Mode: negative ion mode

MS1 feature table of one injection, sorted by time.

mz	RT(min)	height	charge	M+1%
1320.853	37.44	1.5e3	-	-
433.115	37.53	2.0e3	-	-
537.220	37.57	1.3e4	1	23
1111.559	37.57	4.4e3	1	57
1152.549	37.57	3.3e3	1	56
605.208	37.57	2.6e3	-	-
711.185	37.57	2.6e3	-	-
769.352	37.57	1.8e3	-	-
1329.642	37.61	7.0e3	1	62
162.954	37.61	5.9e3	-	-
1376.656	37.61	1.8e3	-	-
1208.510	37.65	9.6e3	1	52
1135.665	37.65	3.5e3	-	-
719.316	37.65	3.5e3	1	28
1177.472	37.65	2.8e3	-	-
1137.666	37.65	2.1e3	-	-
1320.669	37.65	1.8e3	-	-
723.289	37.65	1.8e3	-	-
1136.511	37.68	1.1e4	1	53
1114.471	37.68	9.9e3	1	59
1112.470	37.68	9.0e3	1	54
1320.503	37.68	8.3e3	1	63
359.521	37.68	7.6e3	3	48
1381.660	37.68	7.4e3	1	60
573.274	37.68	5.2e3	2	47
1122.577	37.68	5.0e3	1	50
1178.481	37.68	4.2e3	-	-
1140.472	37.68	4.1e3	1	68
1162.512	37.68	3.6e3	1	57
1120.565	37.68	2.9e3	1	63
1282.513	37.68	2.9e3	-	-
1276.500	37.68	2.9e3	1	59
1130.520	37.68	2.9e3	-	-
1095.536	37.68	2.4e3	-	-
382.186	37.68	2.1e3	-	-
1204.493	37.68	1.9e3	-	-
650.372	37.68	1.6e3	-	-
160.957	37.71	7.4e3	-	-
867.334	37.71	4.6e3	1	45
515.121	37.71	3.3e3	-	-
698.259	37.71	3.2e3	1	34
1014.494	37.71	3.1e3	-	-
1120.475	37.71	2.8e3	1	50
707.296	37.71	2.4e3	-	-
900.502	37.71	2.1e3	-	-
936.480	37.71	1.9e3	-	-
735.348	37.74	5.0e3	1	38
287.953	37.74	1.7e3	-	-
426.135	37.78	1.7e3	-	-
707.261	37.82	1.5e3	-	-
691.321	37.87	1.2e4	1	36
667.195	37.87	6.8e3	1	25
561.218	37.87	6.7e3	-	-
447.225	37.87	3.8e3	-	-
1344.860	37.87	2.7e3	1	38
483.202	37.87	2.4e3	-	-
1344.191	37.87	2.2e3	1	102
837.381	37.91	3.3e3	-	-
1344.526	37.91	2.3e3	-	-
796.337	37.91	2.2e3	-	-
681.221	38.00	7.2e3	1	42
775.287	38.00	2.7e3	-	-
571.074	38.00	1.7e3	-	-
946.507	38.08	1.0e4	1	48
1216.469	38.08	2.0e3	-	-
1014.496	38.08	1.8e3	1	66
1218.523	38.08	1.7e3	-	-
698.218	38.08	1.7e3	-	-
983.385	38.08	1.5e3	-	-
1170.518	38.13	6.3e3	1	56
1354.515	38.13	6.0e3	1	63
701.306	38.13	5.8e3	1	36
474.179	38.13	5.1e3	1	26
590.276	38.13	3.6e3	2	54
1134.540	38.13	2.7e3	1	73
1316.522	38.13	2.5e3	1	56
1214.469	38.13	2.1e3	-	-
1238.507	38.13	2.1e3	-	-
721.333	38.13	2.0e3	-	-
739.344	38.17	4.3e3	1	43
919.498	38.17	3.1e3	1	44
1139.471	38.17	1.6e3	-	-
661.312	38.21	3.3e3	1	31
1033.492	38.21	3.1e3	-	-
1130.578	38.26	1.7e3	-	-
442.927	38.31	2.3e3	-	-
1229.629	38.31	1.8e3	-	-
645.280	38.36	8.7e3	1	28
422.925	38.36	2.3e3	-	-
705.281	38.41	6.3e3	1	40
1197.602	38.41	3.0e3	1	53
644.300	38.41	2.7e3	2	64
1311.590	38.41	1.6e3	-	-
478.062	38.45	2.3e3	-	-
1227.610	38.50	2.3e3	1	76
659.306	38.50	2.1e3	2	65
1039.467	38.54	4.9e3	1	37
497.181	38.67	2.1e3	-	-
931.350	38.72	3.7e3	1	34
837.383	38.72	3.7e3	1	36
